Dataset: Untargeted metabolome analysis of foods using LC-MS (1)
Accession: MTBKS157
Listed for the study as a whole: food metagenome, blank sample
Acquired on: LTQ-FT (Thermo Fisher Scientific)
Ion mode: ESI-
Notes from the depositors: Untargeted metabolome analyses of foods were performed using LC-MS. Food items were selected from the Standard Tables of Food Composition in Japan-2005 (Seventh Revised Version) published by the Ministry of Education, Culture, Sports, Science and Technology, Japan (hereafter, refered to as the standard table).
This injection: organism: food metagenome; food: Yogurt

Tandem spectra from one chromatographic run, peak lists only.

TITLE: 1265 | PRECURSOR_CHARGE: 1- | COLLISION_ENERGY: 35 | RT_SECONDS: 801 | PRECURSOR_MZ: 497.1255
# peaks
155.0177	18
156.0197	10
308.3502	5
342.0816	25
381.9747	3
391.8616	4
394.0544	7
400.0665	100
407.9063	7
409.8167	12
420.0029	6
453.7505	11
455.1844	5
489.1572	4
//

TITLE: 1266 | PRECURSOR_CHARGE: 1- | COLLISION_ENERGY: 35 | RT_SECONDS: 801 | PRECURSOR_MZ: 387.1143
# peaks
128.0495	4
160.9918	19
179.0207	6
191.0627	16
193.0542	5
223.0620	5
258.2560	30
340.6750	16
341.2804	16
343.0303	100
343.9902	6
349.1955	3
//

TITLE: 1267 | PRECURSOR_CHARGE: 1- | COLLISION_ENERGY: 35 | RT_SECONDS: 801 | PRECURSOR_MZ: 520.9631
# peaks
364.9609	100
//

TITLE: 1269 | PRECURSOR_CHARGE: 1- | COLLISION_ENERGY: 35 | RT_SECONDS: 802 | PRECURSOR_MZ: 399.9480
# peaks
268.0154	21
311.9858	100
355.9427	39
//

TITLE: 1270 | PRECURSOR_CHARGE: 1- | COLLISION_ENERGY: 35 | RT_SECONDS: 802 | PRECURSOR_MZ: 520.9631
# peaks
364.9975	100
//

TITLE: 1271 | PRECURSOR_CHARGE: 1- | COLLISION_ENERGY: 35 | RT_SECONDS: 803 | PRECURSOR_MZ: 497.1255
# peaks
154.9834	41
155.9399	9
306.9752	4
308.0810	6
342.1246	33
361.9537	6
363.8482	6
379.8974	7
393.9546	6
399.8983	100
408.1584	4
409.9686	31
459.7580	5
479.7277	11
//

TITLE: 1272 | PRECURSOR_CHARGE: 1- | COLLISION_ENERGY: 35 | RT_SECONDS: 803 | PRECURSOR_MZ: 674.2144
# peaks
272.0857	42
290.2083	3
332.1182	100
614.3049	14
//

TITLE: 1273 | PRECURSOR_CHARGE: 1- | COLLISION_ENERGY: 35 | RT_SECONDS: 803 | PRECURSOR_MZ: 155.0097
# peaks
110.9631	100
//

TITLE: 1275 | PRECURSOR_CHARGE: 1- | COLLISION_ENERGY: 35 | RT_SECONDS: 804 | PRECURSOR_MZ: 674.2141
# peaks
272.0978	41
290.1694	5
332.2141	100
614.2772	9
//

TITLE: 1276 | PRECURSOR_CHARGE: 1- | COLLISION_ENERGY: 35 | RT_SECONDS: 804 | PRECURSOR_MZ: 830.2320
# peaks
512.3896	17
630.4566	12
639.9514	21
656.2823	14
673.1683	9
674.3141	100
725.6495	9
731.7543	20
767.7664	13
782.3664	8
785.6263	53
786.6166	31
796.9957	15
812.1877	18
//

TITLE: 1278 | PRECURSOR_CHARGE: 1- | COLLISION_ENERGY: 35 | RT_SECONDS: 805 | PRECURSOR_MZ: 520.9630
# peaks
365.0505	100
//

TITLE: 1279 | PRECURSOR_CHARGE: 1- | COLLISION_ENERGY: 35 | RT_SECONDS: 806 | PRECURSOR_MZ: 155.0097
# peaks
110.8978	100
//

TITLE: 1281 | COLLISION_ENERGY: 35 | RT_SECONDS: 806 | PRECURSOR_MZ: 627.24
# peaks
224.1549	9
238.1405	8
255.1490	9
256.1555	4
352.2640	10
370.1968	16
480.2404	7
481.3400	22
592.3782	5
609.3195	100
610.2379	36
//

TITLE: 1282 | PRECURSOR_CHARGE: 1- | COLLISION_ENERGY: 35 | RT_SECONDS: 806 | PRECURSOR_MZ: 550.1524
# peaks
190.9581	100
209.8326	5
268.0544	4
328.0167	8
357.3044	3
358.0790	8
359.9805	9
446.1217	4
452.2686	4
461.8945	9
505.7331	3
531.4009	18
532.3327	10
//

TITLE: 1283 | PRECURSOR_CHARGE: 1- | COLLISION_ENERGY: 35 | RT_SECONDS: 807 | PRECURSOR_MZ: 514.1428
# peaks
154.8688	100
238.2246	7
245.9120	6
297.8996	12
310.8163	26
346.0056	75
409.3433	31
415.2184	8
415.9835	6
470.0241	9
478.4081	8
486.2358	7
495.4577	25
496.2105	14
//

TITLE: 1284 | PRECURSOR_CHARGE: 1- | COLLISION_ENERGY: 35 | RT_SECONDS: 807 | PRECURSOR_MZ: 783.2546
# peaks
260.8152	48
436.1703	100
455.3571	31
539.3163	94
645.1691	95
721.4840	28
739.2680	43
765.5433	83
766.3619	40
//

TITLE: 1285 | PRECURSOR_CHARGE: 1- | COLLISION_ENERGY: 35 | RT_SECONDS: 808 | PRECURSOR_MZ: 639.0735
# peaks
191.0610	44
199.8498	8
244.0894	4
257.9512	13
301.6711	6
331.9096	23
391.7930	5
417.3521	4
418.0444	24
435.9709	100
450.0774	8
579.0002	15
620.9528	76
//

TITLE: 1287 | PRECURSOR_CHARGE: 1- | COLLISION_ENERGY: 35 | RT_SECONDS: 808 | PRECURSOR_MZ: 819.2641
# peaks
271.3379	5
427.5165	7
567.5262	11
603.8701	6
609.4141	4
627.3240	100
704.4335	4
775.1318	36
800.1198	21
//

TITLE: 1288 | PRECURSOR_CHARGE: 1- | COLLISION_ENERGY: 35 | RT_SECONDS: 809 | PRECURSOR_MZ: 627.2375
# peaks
224.0539	9
238.1758	6
255.1659	7
256.0773	3
352.2004	9
370.3309	15
480.2958	7
481.2491	23
592.3463	4
609.3282	100
610.2678	35
//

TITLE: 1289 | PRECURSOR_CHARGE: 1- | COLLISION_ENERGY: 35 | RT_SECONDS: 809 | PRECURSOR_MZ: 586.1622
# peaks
191.0514	100
288.0154	11
299.9082	10
303.9103	35
378.1525	26
396.0843	13
436.1656	9
438.1755	16
450.4782	12
470.5321	8
482.0984	11
526.0875	44
555.5152	11
568.2254	9
//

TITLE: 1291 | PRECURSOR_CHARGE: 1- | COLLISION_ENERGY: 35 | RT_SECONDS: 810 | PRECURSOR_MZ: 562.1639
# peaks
172.8666	4
191.0233	100
358.3333	3
359.0773	5
369.0623	4
370.0464	9
405.9576	7
516.9084	4
530.3043	3
//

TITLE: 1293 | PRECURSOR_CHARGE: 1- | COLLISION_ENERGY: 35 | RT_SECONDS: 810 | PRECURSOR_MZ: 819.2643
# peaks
627.3093	53
666.7946	15
740.3574	28
758.2999	20
774.6782	25
800.4078	100
801.6651	50
//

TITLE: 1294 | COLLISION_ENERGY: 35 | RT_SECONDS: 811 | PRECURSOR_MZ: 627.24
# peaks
224.0678	11
238.1630	7
255.1043	8
256.1292	4
352.2102	7
370.1947	13
480.4608	8
481.2879	21
592.4227	4
609.3608	100
610.3243	28
//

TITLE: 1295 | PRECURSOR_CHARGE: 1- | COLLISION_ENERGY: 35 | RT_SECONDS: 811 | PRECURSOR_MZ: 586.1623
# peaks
191.0349	100
199.8600	12
288.0814	3
304.0291	47
377.9835	13
396.0640	16
466.2142	4
482.0513	11
488.3763	6
489.4799	9
496.1124	10
526.0855	65
567.3585	6
568.1884	7
//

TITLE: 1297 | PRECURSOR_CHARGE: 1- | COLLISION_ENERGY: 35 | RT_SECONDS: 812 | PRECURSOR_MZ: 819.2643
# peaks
373.0926	40
489.3011	8
496.1371	91
616.9989	13
627.9742	47
663.6385	46
672.5137	100
710.3552	15
740.8370	13
776.6457	72
784.2820	42
801.3904	23
802.3798	65
//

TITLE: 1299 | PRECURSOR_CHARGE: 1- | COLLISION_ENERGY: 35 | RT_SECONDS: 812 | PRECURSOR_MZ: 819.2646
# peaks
392.0395	10
477.0959	14
541.3262	21
688.3954	11
694.2090	7
713.3876	8
719.8472	12
720.4658	7
721.1572	24
774.3938	31
775.2197	16
777.2181	8
800.5204	100
801.5285	60
//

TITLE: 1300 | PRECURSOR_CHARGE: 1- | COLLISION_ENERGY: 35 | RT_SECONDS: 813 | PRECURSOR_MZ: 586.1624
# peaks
191.0599	52
199.8763	21
304.0859	53
334.1523	8
378.0552	16
396.0946	38
423.9464	7
436.0746	9
466.1697	11
482.1891	30
488.1581	4
496.1320	6
526.0413	100
568.1531	10
//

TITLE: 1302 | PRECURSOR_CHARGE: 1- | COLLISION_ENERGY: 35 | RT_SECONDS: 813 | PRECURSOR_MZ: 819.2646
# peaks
330.1205	12
530.1633	25
547.2833	38
592.1725	17
597.3378	25
628.1794	21
635.1942	20
643.5804	49
678.5926	46
731.3751	21
740.1106	27
776.4612	13
801.3765	100
802.6616	31
//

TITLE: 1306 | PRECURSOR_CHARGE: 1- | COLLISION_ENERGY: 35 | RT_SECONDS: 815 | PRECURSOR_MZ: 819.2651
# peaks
356.2304	44
427.3964	28
471.6973	7
493.4475	6
565.3750	7
628.1395	100
685.6312	12
699.9366	11
745.2200	21
757.2460	9
772.0604	14
785.5667	18
801.3782	99
802.7540	12
//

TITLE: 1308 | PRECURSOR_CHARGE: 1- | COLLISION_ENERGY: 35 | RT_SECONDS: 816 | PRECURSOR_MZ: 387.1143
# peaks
160.9048	72
178.9979	7
190.9270	18
213.0872	8
340.9876	100
343.1459	5
351.1331	4
369.2492	22
//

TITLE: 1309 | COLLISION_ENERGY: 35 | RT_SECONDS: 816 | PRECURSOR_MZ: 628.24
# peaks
224.0648	9
238.1175	7
255.1381	7
256.1732	5
352.1149	9
370.2028	15
384.2596	4
480.3053	6
481.2968	23
482.3962	6
592.3701	3
609.3182	100
610.2836	62
611.2513	11
//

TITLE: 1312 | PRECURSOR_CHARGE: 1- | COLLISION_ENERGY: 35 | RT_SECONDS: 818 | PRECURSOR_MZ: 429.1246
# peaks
143.0792	7
161.0156	100
178.9499	47
305.0565	3
325.2105	3
339.0303	4
341.0934	20
409.9944	4
410.9611	26
//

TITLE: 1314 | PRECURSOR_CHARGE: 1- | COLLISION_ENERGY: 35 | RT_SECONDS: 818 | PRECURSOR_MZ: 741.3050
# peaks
594.3318	5
608.3238	7
679.4562	9
705.2731	4
706.2967	10
723.4034	100
//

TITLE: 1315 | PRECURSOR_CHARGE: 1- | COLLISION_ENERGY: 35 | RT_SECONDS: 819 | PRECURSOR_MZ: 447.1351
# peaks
429.1578	100
//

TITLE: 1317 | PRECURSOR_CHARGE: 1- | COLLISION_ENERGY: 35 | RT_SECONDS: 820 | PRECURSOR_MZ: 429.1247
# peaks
143.0922	5
160.9404	100
178.9616	32
262.8379	6
331.1157	3
341.0402	24
410.9517	10
//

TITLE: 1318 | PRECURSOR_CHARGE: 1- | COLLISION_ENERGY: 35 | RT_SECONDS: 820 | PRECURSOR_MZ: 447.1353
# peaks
403.4072	3
429.1763	100
//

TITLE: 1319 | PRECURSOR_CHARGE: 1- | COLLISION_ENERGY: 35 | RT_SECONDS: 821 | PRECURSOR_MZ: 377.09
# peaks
160.9818	100
178.9464	45
191.0320	17
251.2159	4
262.7038	8
273.0177	11
280.9166	4
341.1804	4
359.0220	5
//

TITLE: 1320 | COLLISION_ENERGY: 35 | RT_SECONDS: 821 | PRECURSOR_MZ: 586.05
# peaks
199.9186	19
286.0778	3
288.0043	4
304.0034	66
378.1422	19
396.1627	31
423.9609	5
436.2165	10
466.2011	12
482.1529	26
495.9576	8
526.1613	100
568.0977	9
//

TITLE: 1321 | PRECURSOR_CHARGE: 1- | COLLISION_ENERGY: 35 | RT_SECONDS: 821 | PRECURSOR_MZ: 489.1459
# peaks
146.9563	100
191.1061	18
333.1540	19
342.9624	9
357.0725	70
391.0376	13
399.0329	11
401.0255	43
426.9004	10
429.2088	13
444.3143	25
445.5200	19
453.0532	13
471.2580	15
//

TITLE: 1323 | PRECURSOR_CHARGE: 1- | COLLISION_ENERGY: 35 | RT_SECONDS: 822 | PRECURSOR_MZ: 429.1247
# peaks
160.9906	100
178.9797	39
262.2834	4
262.9889	7
340.9383	27
382.9552	4
411.0154	9
//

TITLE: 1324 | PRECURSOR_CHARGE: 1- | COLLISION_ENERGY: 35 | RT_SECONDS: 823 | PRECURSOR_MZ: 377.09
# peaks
143.0097	5
160.9226	100
178.9349	44
190.9900	21
262.8062	8
273.0934	4
341.0234	8
//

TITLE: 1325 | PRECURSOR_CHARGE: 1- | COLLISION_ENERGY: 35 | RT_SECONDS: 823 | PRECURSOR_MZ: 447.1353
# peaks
403.0526	6
429.1304	100
//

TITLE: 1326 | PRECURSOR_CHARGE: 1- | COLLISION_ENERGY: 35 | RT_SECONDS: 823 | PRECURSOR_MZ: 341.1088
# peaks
154.8673	28
161.0116	76
167.1092	10
172.9711	18
178.9386	67
220.9278	8
231.0218	12
236.8503	51
255.0211	37
278.7193	12
294.9358	23
297.0890	58
305.1871	26
323.0213	100
//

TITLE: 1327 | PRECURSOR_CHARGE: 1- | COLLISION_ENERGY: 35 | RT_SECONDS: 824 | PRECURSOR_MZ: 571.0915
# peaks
191.0724	17
228.9589	100
390.9821	9
408.9985	20
450.9423	3
492.9659	4
510.3716	3
511.0573	19
//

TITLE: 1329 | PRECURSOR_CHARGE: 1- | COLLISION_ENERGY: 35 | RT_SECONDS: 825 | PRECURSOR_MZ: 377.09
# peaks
142.9753	6
161.0372	100
178.9343	43
191.0302	6
340.9400	10
//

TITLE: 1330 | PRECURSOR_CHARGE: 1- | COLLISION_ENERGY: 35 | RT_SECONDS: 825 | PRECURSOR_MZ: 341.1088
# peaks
147.0529	36
154.8925	100
161.0945	46
172.8892	26
178.8816	25
231.1485	18
268.9790	21
269.8780	38
280.1355	29
281.0923	14
295.2159	36
297.1375	84
304.7729	43
323.1514	53
//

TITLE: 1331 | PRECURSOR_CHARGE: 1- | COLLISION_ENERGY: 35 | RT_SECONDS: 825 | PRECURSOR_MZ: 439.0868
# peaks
161.0282	45
178.9519	29
333.3657	20
334.1203	11
334.9675	20
340.9689	13
350.9064	11
354.9310	18
379.2317	15
392.9933	45
395.0740	25
402.9999	11
420.0396	22
421.0271	100
//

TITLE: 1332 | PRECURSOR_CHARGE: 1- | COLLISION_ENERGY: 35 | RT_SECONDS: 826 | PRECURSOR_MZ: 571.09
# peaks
190.9185	16
229.0023	100
390.9625	6
408.9311	20
450.9528	3
492.9429	4
510.9833	25
//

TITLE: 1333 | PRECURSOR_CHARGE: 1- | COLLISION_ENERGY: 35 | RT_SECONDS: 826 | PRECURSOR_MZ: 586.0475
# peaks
199.9481	18
286.0830	3
304.0206	58
378.1815	13
396.0737	25
436.0479	6
466.0159	10
482.1213	15
496.0545	4
526.0005	100
542.4196	10
568.2390	12
//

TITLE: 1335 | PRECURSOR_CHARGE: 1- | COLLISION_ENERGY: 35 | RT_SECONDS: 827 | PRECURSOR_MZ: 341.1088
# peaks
144.9621	16
161.0698	93
179.0594	30
197.9081	12
198.9935	20
237.0626	44
269.2158	23
279.1115	14
280.9466	45
295.0724	35
297.0899	58
297.8431	19
305.1125	28
322.9117	100
//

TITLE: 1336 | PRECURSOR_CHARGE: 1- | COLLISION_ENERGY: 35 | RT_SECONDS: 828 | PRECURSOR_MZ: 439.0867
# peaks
161.1058	76
178.9890	72
319.0308	27
341.0974	53
350.8918	43
355.0130	30
373.8333	17
379.0617	81
389.1819	21
392.1043	29
393.1803	30
395.1810	21
420.3968	47
421.0501	100
//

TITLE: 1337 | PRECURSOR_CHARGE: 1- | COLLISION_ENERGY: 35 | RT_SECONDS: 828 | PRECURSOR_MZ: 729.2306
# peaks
251.1693	22
384.1899	16
387.0864	100
399.7798	20
431.0933	20
606.9762	25
608.7274	13
630.5606	24
680.5070	60
683.2876	41
685.3378	16
692.8860	13
710.2023	19
718.3221	16
//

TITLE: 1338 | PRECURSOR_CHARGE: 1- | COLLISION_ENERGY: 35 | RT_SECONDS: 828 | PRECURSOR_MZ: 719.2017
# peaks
377.0972	100
444.2526	10
472.5267	12
476.3024	34
526.3625	30
599.2625	19
620.4232	8
621.1787	9
632.6946	11
657.9479	8
672.8197	11
681.3210	8
682.8863	14
701.3513	11
//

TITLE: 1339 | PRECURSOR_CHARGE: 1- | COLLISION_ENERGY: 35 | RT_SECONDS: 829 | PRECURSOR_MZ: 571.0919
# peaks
190.9759	21
229.0282	100
391.0273	8
409.0687	18
450.9028	4
492.9301	6
510.5793	4
511.1861	20
//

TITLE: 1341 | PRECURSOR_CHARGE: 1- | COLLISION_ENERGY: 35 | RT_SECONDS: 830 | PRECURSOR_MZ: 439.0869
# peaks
160.9434	58
179.1013	27
303.0789	19
335.0747	17
341.0880	38
355.0944	31
379.1194	82
391.9654	48
392.7887	23
394.0966	34
395.0709	22
403.0464	19
420.3611	37
421.2097	100
//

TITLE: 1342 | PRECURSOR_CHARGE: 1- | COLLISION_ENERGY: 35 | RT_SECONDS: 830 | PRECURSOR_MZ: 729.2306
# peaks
384.3427	37
386.2723	19
386.9440	100
513.5293	22
537.0353	32
579.1801	16
593.8605	43
614.0592	38
680.3561	18
682.8517	15
685.3665	32
686.3668	17
709.4543	13
711.4667	38
//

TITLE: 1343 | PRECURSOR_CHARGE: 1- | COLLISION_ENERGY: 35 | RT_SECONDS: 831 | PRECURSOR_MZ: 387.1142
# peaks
160.9256	50
162.0700	22
180.0708	9
223.0962	9
224.2303	5
268.0151	6
341.0853	10
342.0586	100
344.2145	7
369.2261	56
370.2464	17
//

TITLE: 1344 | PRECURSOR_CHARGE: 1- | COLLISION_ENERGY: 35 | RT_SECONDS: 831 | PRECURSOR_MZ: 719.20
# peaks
302.9398	50
374.0862	17
377.0430	100
478.7259	14
502.4323	30
527.1404	36
530.0383	24
599.2446	15
645.0999	25
658.1657	23
671.8812	14
673.0580	16
683.2499	30
701.3995	75
//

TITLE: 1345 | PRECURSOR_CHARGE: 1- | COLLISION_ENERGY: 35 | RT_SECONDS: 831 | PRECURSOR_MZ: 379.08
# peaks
113.0276	4
143.0415	10
160.9714	100
161.9812	18
179.0146	54
179.9020	5
262.7466	6
341.0741	8
342.2211	4
//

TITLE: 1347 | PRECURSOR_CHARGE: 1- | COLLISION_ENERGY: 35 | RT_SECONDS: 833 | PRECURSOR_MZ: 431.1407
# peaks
143.0385	4
160.9597	100
178.9844	29
262.7390	9
311.0507	4
340.9396	32
371.0340	7
385.1104	4
//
